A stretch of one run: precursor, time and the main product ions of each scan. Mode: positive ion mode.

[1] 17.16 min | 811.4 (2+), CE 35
666.1 15% / 666.8 5% / 680.2 41% / 680.9 17% / 722.9 17% / 728.0 5% / 736.8 100% / 737.6 23% / 788.5 20% / 793.6 10% / 1065.5 4% / 1066.5 7% / 1164.5 8% / 1165.5 18% / 1166.5 5% / 1221.8 5% / 1222.6 8%

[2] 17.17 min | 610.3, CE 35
195.1 15% / 196.1 7% / 236.1 8% / 237.2 3% / 365.2 10% / 366.3 13% / 368.2 9% / 369.2 9% / 397.2 59% / 398.2 100% / 434.2 3% / 436.1 12% / 437.2 15% / 448.2 79% / 449.2 95% / 577.4 10% / 578.3 31% / 592.2 6% / 593.2 4%

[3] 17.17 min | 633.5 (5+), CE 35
296.3 5% / 574.7 5% / 584.7 5% / 590.4 4% / 592.4 6% / 593.8 8% / 596.0 5% / 597.4 60% / 599.5 5% / 600.3 5% / 603.6 9% / 606.8 5% / 610.8 8% / 614.7 4% / 615.9 4% / 619.2 7% / 621.0 16% / 623.1 7% / 681.1 4% / 713.4 16% / 717.8 53% / 719.9 4% / 720.6 4% / 726.2 7% / 730.7 7% / 734.5 6% / 737.0 3% / 738.8 6% / 742.0 10% / 744.8 4% / 746.4 100% / 748.3 7% / 749.2 8% / 758.8 5% / 769.8 8% / 875.4 3%

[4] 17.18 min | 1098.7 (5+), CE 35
490.7 6% / 598.0 8% / 598.9 7% / 805.9 8% / 980.5 9% / 1048.9 6% / 1066.5 9% / 1068.5 9% / 1072.7 7% / 1079.4 9% / 1274.1 10% / 1277.7 6% / 1281.5 8% / 1284.5 8% / 1290.4 14% / 1293.6 11% / 1294.3 7% / 1301.7 7% / 1304.4 6% / 1308.1 20% / 1312.5 9% / 1326.4 21% / 1335.5 15% / 1336.3 7% / 1340.2 100% / 1341.0 6% / 1344.1 65% / 1344.8 8% / 1392.8 7% / 1421.2 7% / 1426.9 74% / 1432.0 33% / 1432.8 21% / 1454.1 6% / 1460.2 21% / 1465.1 7%

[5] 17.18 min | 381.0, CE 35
312.0 29% / 313.0 100%

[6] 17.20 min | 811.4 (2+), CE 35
666.4 14% / 680.2 43% / 680.9 15% / 722.7 11% / 723.5 4% / 728.0 7% / 736.9 100% / 737.9 4% / 788.3 14% / 789.0 5% / 793.6 9% / 794.3 3% / 1065.4 4% / 1066.5 6% / 1164.5 8% / 1165.5 14% / 1166.5 4% / 1221.6 4% / 1222.6 7% / 1223.5 4%

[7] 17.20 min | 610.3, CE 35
174.4 4% / 195.1 18% / 196.2 7% / 236.2 9% / 237.2 4% / 365.2 8% / 366.2 13% / 367.3 3% / 368.3 7% / 369.3 11% / 380.0 3% / 397.3 55% / 398.2 100% / 436.2 9% / 437.2 17% / 448.2 63% / 449.2 99% / 577.2 7% / 578.3 35% / 592.2 4% / 593.3 3%

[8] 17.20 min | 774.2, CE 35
266.4 14% / 287.2 22% / 340.8 38% / 361.5 15% / 387.2 23% / 424.0 18% / 433.2 15% / 483.2 33% / 499.1 24% / 529.1 35% / 538.1 14% / 547.4 21% / 586.7 19% / 597.9 18% / 599.2 45% / 611.9 52% / 627.4 42% / 628.5 64% / 632.4 12% / 641.3 26% / 658.5 13% / 660.2 49% / 673.0 18% / 694.0 31% / 696.6 27% / 707.4 41% / 710.2 18% / 715.6 54% / 716.5 26% / 717.6 20% / 722.7 100% / 742.1 23% / 756.0 73% / 756.8 31% / 757.5 13% / 758.7 54%

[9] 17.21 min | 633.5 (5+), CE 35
296.2 6% / 594.0 14% / 596.7 11% / 597.5 56% / 598.7 5% / 599.5 9% / 603.7 16% / 607.0 12% / 610.7 13% / 611.4 6% / 614.6 13% / 615.9 9% / 617.7 6% / 618.4 6% / 619.2 6% / 620.6 10% / 621.2 17% / 623.0 22% / 709.2 6% / 713.5 20% / 717.4 7% / 718.0 71% / 720.6 9% / 726.3 6% / 730.7 12% / 734.6 8% / 737.7 8% / 738.6 13% / 741.3 10% / 742.2 21% / 745.2 19% / 746.6 100% / 748.3 5% / 749.3 9% / 763.3 14% / 769.7 8%

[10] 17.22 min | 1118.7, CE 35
654.5 32% / 907.0 100% / 988.1 43%

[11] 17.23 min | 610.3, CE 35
195.1 17% / 196.2 7% / 224.2 3% / 236.3 8% / 237.2 5% / 365.1 11% / 366.3 16% / 368.2 9% / 369.2 10% / 397.2 60% / 398.2 93% / 436.1 10% / 437.1 11% / 448.2 71% / 449.3 100% / 577.2 8% / 578.3 36% / 592.3 5%

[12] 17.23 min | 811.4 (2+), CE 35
666.3 21% / 680.2 51% / 681.0 15% / 722.9 18% / 727.8 6% / 728.7 3% / 736.7 100% / 737.4 30% / 788.5 22% / 793.5 11% / 994.5 4% / 995.5 5% / 1065.5 4% / 1066.5 9% / 1164.5 9% / 1165.5 22% / 1166.6 5% / 1221.6 5% / 1222.6 8% / 1223.6 3%

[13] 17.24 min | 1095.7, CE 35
403.3 9% / 491.6 16% / 526.3 10% / 540.2 26% / 598.1 100% / 598.9 18% / 690.9 14% / 740.5 24% / 742.4 9% / 755.4 19% / 756.3 10% / 798.2 30% / 838.7 9% / 866.3 12% / 867.7 16% / 883.8 16% / 950.2 9% / 974.0 11% / 980.6 29% / 981.9 36% / 999.5 11% / 1023.6 15% / 1034.8 11% / 1038.2 27% / 1046.0 18% / 1047.3 13% / 1056.7 11% / 1061.3 31% / 1063.5 30% / 1067.0 98% / 1068.9 51% / 1072.5 32% / 1076.1 21% / 1078.6 15% / 1079.4 31% / 1080.8 20%

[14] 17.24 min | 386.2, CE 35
115.1 17% / 133.1 6% / 150.1 5% / 163.1 12% / 193.4 5% / 206.7 16% / 224.2 5% / 236.9 34% / 244.2 16% / 254.1 5% / 257.7 8% / 258.6 40% / 272.1 15% / 277.0 10% / 287.1 6% / 288.3 8% / 293.5 9% / 294.5 50% / 295.2 100% / 304.7 21% / 310.2 4% / 319.1 8% / 320.9 6% / 321.9 13% / 326.6 6% / 339.1 8% / 341.1 15% / 343.0 9% / 348.1 27% / 349.0 8% / 356.8 4% / 367.9 25% / 368.8 61% / 376.7 19% / 377.4 8% / 378.2 9%

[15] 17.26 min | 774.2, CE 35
227.4 27% / 248.3 9% / 299.4 10% / 308.3 17% / 323.1 32% / 333.2 14% / 400.1 22% / 429.9 64% / 447.1 10% / 492.1 14% / 496.3 18% / 506.8 6% / 528.4 30% / 566.0 9% / 576.3 16% / 603.2 12% / 606.4 20% / 609.4 24% / 627.3 20% / 635.5 19% / 640.4 53% / 641.3 68% / 642.1 12% / 659.4 16% / 681.6 8% / 694.1 6% / 701.4 16% / 712.5 10% / 715.2 41% / 729.5 7% / 744.4 7% / 745.5 11% / 747.3 34% / 756.3 100% / 757.2 29% / 767.3 19%

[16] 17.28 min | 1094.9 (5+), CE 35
490.8 8% / 491.5 3% / 540.6 4% / 598.2 16% / 798.1 6% / 980.6 6% / 981.6 3% / 1047.9 4% / 1061.9 5% / 1067.5 5% / 1069.0 5% / 1072.4 6% / 1079.1 4% / 1268.4 6% / 1293.1 7% / 1331.5 13% / 1333.1 4% / 1335.8 20% / 1336.5 5% / 1340.3 100% / 1418.1 4% / 1420.8 10% / 1421.5 3% / 1426.7 41% / 1427.3 42% / 1427.9 6% / 1454.2 9% / 1459.5 4% / 1460.2 25% / 1479.9 4% / 1480.8 4% / 1844.0 3% / 1871.7 8% / 1931.3 5% / 1939.7 4% / 1940.7 4%

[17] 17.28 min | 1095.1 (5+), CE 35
482.4 6% / 490.7 5% / 598.0 11% / 798.2 5% / 980.5 8% / 981.4 4% / 1046.3 5% / 1047.6 5% / 1052.2 4% / 1066.6 17% / 1068.8 10% / 1072.0 4% / 1247.9 6% / 1281.6 4% / 1284.1 4% / 1293.1 9% / 1304.5 5% / 1308.0 6% / 1322.3 6% / 1329.2 6% / 1330.6 4% / 1331.5 5% / 1332.8 8% / 1335.6 24% / 1340.1 100% / 1409.3 3% / 1415.1 4% / 1421.2 4% / 1426.8 96% / 1442.1 4% / 1453.9 8% / 1459.3 8% / 1460.1 14% / 1479.6 4% / 1871.0 8% / 1939.3 4%

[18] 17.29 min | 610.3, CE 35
174.4 3% / 195.2 16% / 196.1 6% / 236.2 7% / 237.2 6% / 365.2 7% / 366.3 13% / 368.2 6% / 369.3 10% / 397.2 56% / 398.3 100% / 436.3 7% / 437.2 12% / 448.2 61% / 449.2 100% / 577.4 6% / 578.3 34% / 593.3 6%

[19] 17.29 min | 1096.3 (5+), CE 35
598.2 9% / 798.6 4% / 980.5 3% / 1066.0 5% / 1067.1 6% / 1069.6 4% / 1076.5 3% / 1273.1 4% / 1285.1 4% / 1286.7 6% / 1291.5 3% / 1293.8 4% / 1294.4 6% / 1305.2 6% / 1308.7 4% / 1323.0 8% / 1333.9 4% / 1336.3 10% / 1337.1 5% / 1340.7 100% / 1341.7 15% / 1416.5 4% / 1421.1 10% / 1422.0 8% / 1426.9 16% / 1427.6 53% / 1428.6 6% / 1454.7 4% / 1455.3 5% / 1460.4 14% / 1461.3 6%

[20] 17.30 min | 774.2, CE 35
262.3 20% / 279.2 15% / 282.1 26% / 287.2 11% / 328.5 15% / 332.3 26% / 333.4 8% / 401.1 6% / 421.8 12% / 437.0 15% / 492.3 8% / 510.9 9% / 527.8 8% / 543.4 6% / 546.5 24% / 578.4 5% / 594.3 24% / 595.2 11% / 598.2 8% / 610.1 6% / 612.5 14% / 622.1 12% / 640.3 14% / 641.2 18% / 653.0 5% / 654.5 8% / 671.1 100% / 694.0 10% / 696.2 14% / 717.0 58% / 730.4 63% / 739.3 18% / 748.6 12% / 753.9 41% / 756.1 15% / 761.4 34%

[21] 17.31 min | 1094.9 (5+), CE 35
597.9 7% / 980.6 4% / 1060.4 3% / 1065.4 3% / 1068.8 8% / 1151.3 3% / 1248.2 6% / 1259.2 5% / 1283.8 4% / 1290.6 4% / 1293.6 9% / 1304.8 4% / 1321.0 3% / 1322.7 4% / 1331.6 3% / 1335.7 28% / 1336.4 9% / 1340.2 100% / 1402.9 3% / 1420.7 7% / 1421.6 5% / 1426.5 14% / 1427.1 38% / 1448.6 4% / 1450.8 4% / 1453.8 3% / 1460.0 24% / 1657.9 6% / 1939.7 3% / 1940.5 4%

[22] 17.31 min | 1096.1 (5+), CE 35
540.7 6% / 598.1 8% / 798.5 4% / 980.5 7% / 981.6 5% / 1067.2 5% / 1067.8 4% / 1068.9 5% / 1069.7 4% / 1224.6 4% / 1269.0 6% / 1282.2 7% / 1284.4 6% / 1291.3 6% / 1293.5 4% / 1294.3 4% / 1301.4 4% / 1304.9 8% / 1322.9 6% / 1327.4 5% / 1328.1 5% / 1331.8 4% / 1333.9 5% / 1336.3 22% / 1340.5 100% / 1341.5 7% / 1380.6 4% / 1421.2 11% / 1422.0 4% / 1427.0 48% / 1427.8 50% / 1442.5 5% / 1454.3 6% / 1455.4 4% / 1460.2 19% / 1461.0 14%

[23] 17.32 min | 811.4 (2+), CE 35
666.3 15% / 671.5 3% / 680.2 53% / 681.1 15% / 723.0 14% / 727.8 5% / 728.5 8% / 736.8 100% / 737.5 21% / 788.3 15% / 788.9 9% / 793.6 9% / 794.5 4% / 1065.4 5% / 1066.4 7% / 1164.6 7% / 1165.5 17% / 1166.5 7% / 1221.6 3% / 1222.6 9%

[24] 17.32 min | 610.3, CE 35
195.2 17% / 196.3 5% / 236.3 7% / 237.3 5% / 365.3 13% / 366.2 13% / 368.1 6% / 369.3 10% / 397.2 56% / 398.3 86% / 405.2 3% / 434.4 5% / 435.3 4% / 436.1 10% / 437.2 12% / 448.1 54% / 449.2 100% / 577.5 9% / 578.4 37% / 592.3 5%

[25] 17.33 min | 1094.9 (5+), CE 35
540.5 6% / 598.0 10% / 798.6 5% / 980.8 5% / 1035.9 3% / 1048.8 5% / 1056.5 3% / 1066.5 6% / 1068.4 6% / 1072.3 4% / 1165.7 4% / 1243.6 6% / 1263.8 5% / 1267.9 3% / 1286.1 5% / 1290.2 5% / 1297.4 10% / 1304.3 11% / 1317.8 6% / 1321.9 10% / 1326.8 3% / 1329.2 5% / 1335.3 32% / 1339.8 97% / 1351.0 4% / 1420.4 5% / 1426.1 18% / 1426.7 100% / 1453.8 12% / 1459.5 17% / 1480.0 4% / 1649.1 3% / 1657.6 4% / 1771.1 3% / 1870.5 4% / 1939.5 9%

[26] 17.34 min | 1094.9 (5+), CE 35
490.8 6% / 598.1 11% / 798.2 8% / 980.6 9% / 981.5 7% / 1022.3 5% / 1066.9 9% / 1068.7 5% / 1072.3 10% / 1076.1 7% / 1079.6 7% / 1244.5 6% / 1247.9 7% / 1265.9 6% / 1271.7 5% / 1272.9 6% / 1279.2 6% / 1286.9 8% / 1293.4 5% / 1294.4 5% / 1304.5 14% / 1307.8 7% / 1315.2 7% / 1331.8 6% / 1333.3 9% / 1335.6 28% / 1336.3 22% / 1340.3 98% / 1341.2 6% / 1421.2 20% / 1427.0 100% / 1454.2 6% / 1460.0 36% / 1460.7 6% / 1939.5 6% / 1940.1 5%

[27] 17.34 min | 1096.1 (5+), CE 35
491.0 5% / 540.9 4% / 598.0 10% / 798.1 5% / 980.6 5% / 1066.2 4% / 1069.3 4% / 1076.5 5% / 1272.9 5% / 1284.2 5% / 1288.6 4% / 1291.0 6% / 1293.7 10% / 1303.9 4% / 1304.8 4% / 1305.9 3% / 1309.1 6% / 1323.3 6% / 1329.5 4% / 1332.0 9% / 1336.2 16% / 1337.1 3% / 1340.0 4% / 1340.7 100% / 1415.4 5% / 1421.2 7% / 1421.9 8% / 1427.0 34% / 1427.7 46% / 1451.0 4% / 1460.3 16% / 1461.0 6% / 1940.2 4%

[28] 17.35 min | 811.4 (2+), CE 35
665.8 3% / 666.5 14% / 680.2 58% / 681.0 16% / 722.9 17% / 727.7 6% / 728.4 4% / 736.8 100% / 737.6 37% / 788.5 24% / 793.3 6% / 794.1 10% / 801.9 3% / 995.5 4% / 1065.5 5% / 1066.5 9% / 1067.4 3% / 1164.6 10% / 1165.6 19% / 1166.5 5% / 1221.5 4% / 1222.5 12% / 1223.6 4%

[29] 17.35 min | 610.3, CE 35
195.1 18% / 196.2 6% / 236.2 7% / 237.3 4% / 365.3 10% / 366.3 12% / 368.2 10% / 369.3 11% / 397.2 72% / 398.2 100% / 434.1 3% / 435.3 4% / 436.2 10% / 437.2 13% / 448.2 75% / 449.2 98% / 577.2 6% / 578.3 31% / 593.3 3%

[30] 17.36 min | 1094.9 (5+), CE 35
490.9 6% / 526.3 5% / 598.0 10% / 740.5 5% / 798.1 10% / 957.8 6% / 980.5 5% / 1022.2 5% / 1035.6 5% / 1059.8 5% / 1068.8 4% / 1072.2 6% / 1075.7 6% / 1263.4 6% / 1277.1 5% / 1283.6 6% / 1287.4 7% / 1292.8 14% / 1297.3 13% / 1304.2 9% / 1307.8 6% / 1322.1 15% / 1328.6 9% / 1331.0 13% / 1335.7 26% / 1339.3 6% / 1339.9 84% / 1402.5 5% / 1420.7 20% / 1426.5 100% / 1427.8 9% / 1459.5 29% / 1519.4 5% / 1657.7 5% / 1862.1 5% / 1939.1 10%

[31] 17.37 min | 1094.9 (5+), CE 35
491.4 3% / 597.9 5% / 598.5 5% / 726.6 4% / 798.2 4% / 866.7 5% / 884.9 5% / 957.3 4% / 980.6 11% / 998.8 3% / 1047.8 4% / 1067.1 6% / 1068.8 4% / 1072.3 12% / 1285.9 7% / 1290.6 6% / 1293.6 15% / 1304.4 11% / 1308.1 4% / 1313.4 4% / 1326.1 4% / 1326.8 3% / 1331.9 7% / 1333.2 13% / 1335.7 19% / 1340.2 100% / 1421.0 7% / 1426.7 32% / 1427.3 23% / 1453.9 4% / 1459.5 22% / 1460.5 4% / 1480.8 4% / 1584.2 4% / 1871.7 4% / 1939.8 4%

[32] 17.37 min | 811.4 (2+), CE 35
308.2 3% / 666.3 22% / 679.8 16% / 680.5 69% / 722.9 19% / 727.8 6% / 728.6 4% / 736.7 100% / 737.4 48% / 788.5 28% / 793.6 11% / 801.9 4% / 994.5 3% / 995.4 4% / 1065.5 6% / 1066.6 11% / 1164.6 11% / 1165.5 19% / 1166.6 7% / 1221.7 4% / 1222.6 10% / 1223.6 5%

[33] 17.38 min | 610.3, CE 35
174.1 4% / 195.1 18% / 196.2 6% / 224.2 3% / 236.2 9% / 365.2 10% / 366.3 12% / 368.2 9% / 369.3 10% / 397.2 84% / 398.2 78% / 436.3 15% / 437.3 9% / 448.2 100% / 449.2 84% / 577.2 15% / 578.3 29% / 592.3 5%

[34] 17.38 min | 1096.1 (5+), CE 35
490.9 7% / 540.8 4% / 598.1 11% / 755.4 3% / 980.5 7% / 1063.7 6% / 1067.2 8% / 1069.0 8% / 1072.9 5% / 1268.5 3% / 1273.0 3% / 1280.9 3% / 1284.6 4% / 1293.8 7% / 1298.6 3% / 1300.5 3% / 1304.3 3% / 1305.2 8% / 1329.3 6% / 1331.8 5% / 1333.7 4% / 1336.2 19% / 1337.1 5% / 1340.7 100% / 1416.3 3% / 1421.2 7% / 1422.0 7% / 1427.0 29% / 1427.7 50% / 1454.3 3% / 1455.0 5% / 1459.8 8% / 1460.6 19% / 1871.8 7% / 1940.3 4%

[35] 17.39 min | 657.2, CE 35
333.1 100% / 441.2 15% / 494.9 50%

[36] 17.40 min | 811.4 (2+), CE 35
666.1 12% / 666.9 4% / 680.2 42% / 680.9 14% / 722.8 9% / 728.1 7% / 736.9 100% / 788.5 18% / 793.7 9% / 995.5 3% / 1065.5 3% / 1066.5 6% / 1164.6 9% / 1165.5 19% / 1166.5 5% / 1221.6 3% / 1222.5 8%

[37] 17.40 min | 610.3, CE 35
174.2 4% / 195.2 14% / 196.2 4% / 236.3 4% / 365.1 9% / 366.3 12% / 368.2 7% / 369.3 8% / 381.3 3% / 397.2 51% / 398.3 97% / 436.3 8% / 437.2 11% / 448.2 58% / 449.2 100% / 577.4 6% / 578.2 39% / 592.1 3% / 593.3 5%

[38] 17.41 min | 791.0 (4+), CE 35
745.8 13% / 748.9 10% / 761.1 10% / 762.1 9% / 765.7 9% / 768.0 11% / 768.7 22% / 770.9 49% / 772.9 12% / 775.1 100% / 775.7 83% / 777.0 11% / 925.9 14% / 942.2 12% / 951.1 19% / 951.8 37% / 958.1 9% / 962.0 10% / 962.9 11% / 963.7 56% / 964.4 19% / 971.2 9% / 973.9 10% / 975.3 9% / 976.7 10% / 979.2 23% / 985.5 20% / 994.9 14% / 997.8 9% / 1000.4 51% / 1001.2 21% / 1005.7 18% / 1006.6 11% / 1007.3 16% / 1011.1 35% / 1025.4 8%

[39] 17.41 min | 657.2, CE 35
333.1 100% / 441.2 13% / 495.0 53%

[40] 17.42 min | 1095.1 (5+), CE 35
540.8 4% / 598.0 14% / 598.8 4% / 980.5 4% / 1063.8 5% / 1067.4 4% / 1069.1 4% / 1215.7 4% / 1243.9 6% / 1244.6 3% / 1272.7 6% / 1280.1 6% / 1280.8 5% / 1284.3 4% / 1290.6 10% / 1293.8 4% / 1304.8 9% / 1308.1 4% / 1322.4 4% / 1323.1 4% / 1329.1 4% / 1331.4 4% / 1333.0 6% / 1335.4 4% / 1336.0 28% / 1340.4 100% / 1345.1 5% / 1421.3 9% / 1427.2 70% / 1427.9 13% / 1454.2 10% / 1459.9 14% / 1460.6 6% / 1566.0 4% / 1585.3 5% / 1940.1 4%

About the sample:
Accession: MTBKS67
